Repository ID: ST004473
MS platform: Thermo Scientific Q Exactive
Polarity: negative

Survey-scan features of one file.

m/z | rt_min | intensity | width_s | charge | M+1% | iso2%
641.665 | 7.02 | 1.9e5 | 14 | - | - | -
413.981 | 7.02 | 1.9e5 | 23 | - | - | -
405.992 | 7.02 | 1.8e5 | 26 | - | - | -
677.000 | 7.02 | 1.8e5 | 16 | - | - | -
605.663 | 7.02 | 1.7e5 | 14 | - | - | -
568.996 | 7.02 | 1.6e5 | 23 | - | - | -
766.670 | 7.02 | 1.6e5 | 24 | - | - | -
433.492 | 7.02 | 1.6e5 | 23 | - | - | -
767.335 | 7.02 | 1.5e5 | 20 | - | - | -
732.000 | 7.02 | 1.5e5 | 14 | 1 | 54 | -
409.321 | 7.02 | 1.5e5 | 36 | - | - | -
659.998 | 7.02 | 1.5e5 | 40 | - | - | -
942.015 | 7.02 | 1.5e5 | 23 | 1 | 76 | -
461.658 | 7.02 | 1.4e5 | 11 | - | - | -
386.480 | 7.02 | 1.4e5 | 21 | - | - | -
875.339 | 7.02 | 1.3e5 | 16 | - | - | -
764.673 | 7.02 | 1.3e5 | 29 | - | - | -
549.997 | 7.02 | 1.2e5 | 30 | - | - | -
675.003 | 7.02 | 1.2e5 | 14 | - | - | -
587.995 | 7.02 | 1.2e5 | 41 | - | - | -
567.998 | 7.02 | 1.2e5 | 24 | - | - | -
147.049 | 7.02 | 1.2e5 | 8 | - | - | -
643.662 | 7.02 | 1.1e5 | 7 | - | - | -
502.319 | 7.02 | 1.1e5 | 13 | - | - | -
176.952 | 7.02 | 1.0e5 | 33 | - | - | -
390.988 | 7.02 | 9.8e4 | 14 | - | - | -
728.672 | 7.02 | 9.5e4 | 16 | 3 | 77 | -
291.210 | 7.02 | 9.2e4 | 41 | - | - | -
278.477 | 7.02 | 9.1e4 | 33 | - | - | -
143.970 | 7.02 | 8.2e4 | 40 | - | - | -
891.009 | 7.02 | 7.9e4 | 21 | - | - | -
593.500 | 7.02 | 7.7e4 | 31 | - | - | -
540.497 | 7.02 | 7.7e4 | 24 | - | - | -
819.007 | 7.02 | 7.6e4 | 17 | - | - | -
231.953 | 7.02 | 7.4e4 | 49 | - | - | -
929.006 | 7.02 | 7.4e4 | 30 | - | - | -
157.070 | 7.02 | 7.3e4 | 11 | - | - | -
838.340 | 7.02 | 7.1e4 | 39 | - | - | -
757.504 | 7.02 | 7.1e4 | 86 | - | - | -
173.082 | 7.05 | 4.5e5 | 10 | - | - | -
145.051 | 7.05 | 4.3e5 | 10 | - | - | -
121.033 | 7.05 | 3.7e5 | 11 | - | - | -
159.066 | 7.05 | 3.4e5 | 13 | - | - | -
622.998 | 7.05 | 2.9e5 | 14 | - | - | -
596.496 | 7.05 | 2.9e5 | 17 | - | - | -
642.330 | 7.05 | 2.6e5 | 17 | - | - | -
766.005 | 7.05 | 2.6e5 | 8 | - | - | -
597.495 | 7.05 | 2.5e5 | 20 | - | - | -
624.995 | 7.05 | 2.4e5 | 14 | - | - | -
112.999 | 7.05 | 2.1e5 | 14 | - | - | -
544.491 | 7.05 | 2.0e5 | 82 | - | - | -
598.493 | 7.05 | 2.0e5 | 26 | - | - | -
569.994 | 7.05 | 1.9e5 | 33 | - | - | -
542.494 | 7.05 | 1.8e5 | 64 | - | - | -
570.993 | 7.05 | 1.7e5 | 24 | - | - | -
874.007 | 7.05 | 1.7e5 | 20 | - | - | -
174.104 | 7.05 | 1.5e5 | 10 | - | - | -
642.996 | 7.05 | 1.4e5 | 17 | - | - | -
842.000 | 7.05 | 1.4e5 | 8 | - | - | -
926.343 | 7.05 | 1.3e5 | 23 | - | - | -
126.031 | 7.05 | 1.2e5 | 30 | - | - | -
571.992 | 7.05 | 1.2e5 | 36 | - | - | -
120.049 | 7.05 | 1.2e5 | 13 | - | - | -
554.657 | 7.05 | 1.2e5 | 46 | - | - | -
178.950 | 7.05 | 1.1e5 | 41 | - | - | -
163.040 | 7.05 | 9.9e4 | 11 | - | - | -
925.013 | 7.05 | 9.8e4 | 28 | - | - | -
196.064 | 7.05 | 9.4e4 | 63 | - | - | -
546.488 | 7.05 | 9.2e4 | 13 | - | - | -
606.994 | 7.05 | 9.1e4 | 49 | - | - | -
756.505 | 7.05 | 8.4e4 | 11 | - | - | -
820.338 | 7.05 | 8.4e4 | 16 | - | - | -
607.660 | 7.05 | 8.1e4 | 24 | - | - | -
90.011 | 7.05 | 7.8e4 | 10 | - | - | -
107.026 | 7.05 | 5.4e4 | 7 | - | - | -
206.082 | 7.05 | 5.3e4 | 10 | - | - | -
625.328 | 7.05 | 5.3e4 | 11 | - | - | -
116.035 | 7.07 | 4.5e5 | 13 | - | - | -
198.954 | 7.07 | 4.4e5 | 16 | - | - | -
144.067 | 7.07 | 4.3e5 | 11 | - | - | -
329.093 | 7.07 | 3.6e5 | 11 | 1 | 12 | -
102.020 | 7.07 | 3.5e5 | 11 | - | - | -
98.025 | 7.07 | 1.8e5 | 48 | - | - | -
599.492 | 7.07 | 1.4e5 | 31 | - | - | -
137.024 | 7.07 | 1.3e5 | 30 | - | - | -
138.067 | 7.07 | 1.3e5 | 11 | - | - | -
105.019 | 7.07 | 1.2e5 | 11 | - | - | -
122.045 | 7.07 | 1.2e5 | 9 | - | - | -
198.934 | 7.07 | 9.3e4 | 17 | - | - | -
137.083 | 7.07 | 8.6e4 | 11 | - | - | -
104.026 | 7.07 | 5.5e4 | 7 | - | - | -
88.004 | 7.09 | 3.8e5 | 16 | - | - | -
165.078 | 7.09 | 2.4e5 | 14 | - | - | -
130.051 | 7.09 | 1.8e5 | 16 | - | - | -
200.931 | 7.09 | 1.4e5 | 14 | - | - | -
201.113 | 7.09 | 1.1e5 | 13 | - | - | -
110.899 | 7.09 | 1.0e5 | 24 | - | - | -
128.072 | 7.09 | 9.4e4 | 13 | - | - | -
186.113 | 7.09 | 9.3e4 | 7 | - | - | -
185.082 | 7.09 | 8.0e4 | 36 | - | - | -
148.864 | 7.09 | 7.2e4 | 7 | - | - | -
91.031 | 7.09 | 6.5e4 | 14 | - | - | -
222.077 | 7.09 | 5.1e4 | 7 | - | - | -
145.087 | 7.09 | 4.9e4 | 29 | - | - | -
96.922 | 7.12 | 4.1e5 | 21 | - | - | -
87.009 | 7.12 | 3.6e5 | 49 | - | - | -
146.867 | 7.12 | 2.2e5 | 13 | - | - | -
144.870 | 7.12 | 1.9e5 | 14 | - | - | -
164.072 | 7.12 | 1.8e5 | 19 | - | - | -
127.015 | 7.12 | 1.3e5 | 81 | - | - | -
197.958 | 7.12 | 9.7e4 | 30 | - | - | -
171.066 | 7.12 | 8.1e4 | 48 | - | - | -
115.041 | 7.12 | 7.4e4 | 16 | - | - | -
118.051 | 7.12 | 6.5e4 | 27 | - | - | -
76.031 | 7.12 | 6.5e4 | 16 | - | - | -
126.056 | 7.12 | 5.9e4 | 19 | - | - | -
157.050 | 7.12 | 5.5e4 | 26 | - | - | -
128.892 | 7.14 | 2.3e5 | 9 | - | - | -
130.889 | 7.14 | 2.2e5 | 9 | - | - | -
143.071 | 7.14 | 2.0e5 | 91 | - | - | -
157.087 | 7.14 | 1.8e5 | 276 | - | - | -
218.093 | 7.14 | 1.7e5 | 62 | - | - | -
464.302 | 7.14 | 1.7e5 | 11 | 1 | 28 | -
131.071 | 7.14 | 1.2e5 | 74 | - | - | -
151.040 | 7.14 | 1.2e5 | 269 | - | - | -
252.942 | 7.14 | 1.0e5 | 20 | - | - | -
220.971 | 7.14 | 9.6e4 | 16 | - | - | -
122.025 | 7.14 | 9.1e4 | 10 | - | - | -
86.025 | 7.14 | 8.6e4 | 127 | - | - | -
112.040 | 7.14 | 7.7e4 | 17 | - | - | -
132.886 | 7.14 | 6.0e4 | 7 | - | - | -
174.964 | 7.14 | 5.9e4 | 6 | - | - | -
254.939 | 7.14 | 5.6e4 | 10 | - | - | -
156.067 | 7.14 | 5.1e4 | 96 | - | - | -
330.919 | 7.16 | 4.4e5 | 9 | 1 | 19 | 34
116.972 | 7.16 | 4.1e5 | 70 | - | - | -
206.040 | 7.16 | 3.9e5 | 7 | - | - | -
122.061 | 7.16 | 2.8e5 | 11 | - | - | -
179.038 | 7.16 | 2.8e5 | 7 | - | - | -
258.921 | 7.16 | 2.6e5 | 17 | - | - | -
287.034 | 7.16 | 2.5e5 | 7 | - | - | -
276.978 | 7.16 | 1.8e5 | 9 | - | - | -
118.969 | 7.16 | 1.6e5 | 33 | - | - | -
108.045 | 7.16 | 1.3e5 | 14 | - | - | -
276.932 | 7.16 | 1.2e5 | 20 | - | - | -
329.923 | 7.16 | 1.1e5 | 10 | - | - | -
130.996 | 7.16 | 1.1e5 | 23 | - | - | -
323.011 | 7.16 | 1.1e5 | 9 | - | - | -
132.954 | 7.16 | 9.8e4 | 26 | - | - | -
162.020 | 7.16 | 8.5e4 | 120 | - | - | -
118.030 | 7.16 | 8.4e4 | 32 | - | - | -
278.975 | 7.16 | 7.5e4 | 7 | - | - | -
126.904 | 7.16 | 7.5e4 | 14 | - | - | -
128.045 | 7.16 | 7.3e4 | 208 | - | - | -
168.832 | 7.16 | 7.0e4 | 10 | - | - | -
257.925 | 7.16 | 7.0e4 | 9 | - | - | -
120.045 | 7.16 | 6.9e4 | 16 | - | - | -
335.125 | 7.16 | 6.7e4 | 13 | - | - | -
167.997 | 7.16 | 6.2e4 | 12 | - | - | -
300.968 | 7.16 | 6.1e4 | 9 | - | - | -
149.055 | 7.16 | 5.9e4 | 107 | - | - | -
160.040 | 7.16 | 5.9e4 | 16 | - | - | -
213.052 | 7.16 | 5.6e4 | 17 | - | - | -
168.136 | 7.16 | 4.9e4 | 9 | - | - | -
208.061 | 7.16 | 4.9e4 | 7 | - | - | -
115.004 | 7.16 | 4.7e4 | 14 | - | - | -
128.901 | 7.16 | 4.6e4 | 14 | - | - | -
91.050 | 7.16 | 4.5e4 | 17 | - | - | -
311.912 | 7.16 | 4.5e4 | 10 | - | - | -
275.982 | 7.16 | 4.3e4 | 6 | - | - | -
80.965 | 7.16 | 4.2e4 | 10 | - | - | -
259.921 | 7.16 | 4.0e4 | 6 | - | - | -
173.004 | 7.19 | 3.2e5 | 13 | - | - | -
98.967 | 7.19 | 2.9e5 | 20 | - | - | -
135.895 | 7.19 | 2.5e5 | 17 | - | - | -
236.045 | 7.19 | 2.4e5 | 13 | - | - | -
130.957 | 7.19 | 2.4e5 | 11 | - | - | -
146.025 | 7.19 | 2.3e5 | 36 | - | - | -
144.045 | 7.19 | 2.2e5 | 49 | - | - | -
166.835 | 7.19 | 2.0e5 | 10 | - | - | -
220.031 | 7.19 | 1.5e5 | 13 | - | - | -
164.838 | 7.19 | 1.5e5 | 9 | - | - | -
312.908 | 7.19 | 1.5e5 | 14 | 1 | 29 | 46
223.029 | 7.19 | 1.3e5 | 9 | - | - | -
159.905 | 7.19 | 1.3e5 | 6 | - | - | -
166.836 | 7.19 | 1.2e5 | 10 | - | - | -
187.039 | 7.19 | 1.1e5 | 12 | - | - | -
225.026 | 7.19 | 1.1e5 | 9 | - | - | -
175.001 | 7.19 | 1.1e5 | 13 | - | - | -
136.040 | 7.19 | 8.7e4 | 32 | - | - | -
137.892 | 7.19 | 8.2e4 | 16 | - | - | -
188.023 | 7.19 | 7.9e4 | 10 | - | - | -
165.837 | 7.19 | 7.4e4 | 12 | - | - | -
207.047 | 7.19 | 7.0e4 | 14 | - | - | -
145.041 | 7.19 | 6.4e4 | 33 | - | - | -
186.925 | 7.19 | 6.3e4 | 6 | - | - | -
186.041 | 7.19 | 6.1e4 | 6 | - | - | -
192.958 | 7.19 | 6.0e4 | 26 | - | - | -
137.987 | 7.19 | 5.9e4 | 10 | - | - | -
205.047 | 7.19 | 5.6e4 | 10 | - | - | -
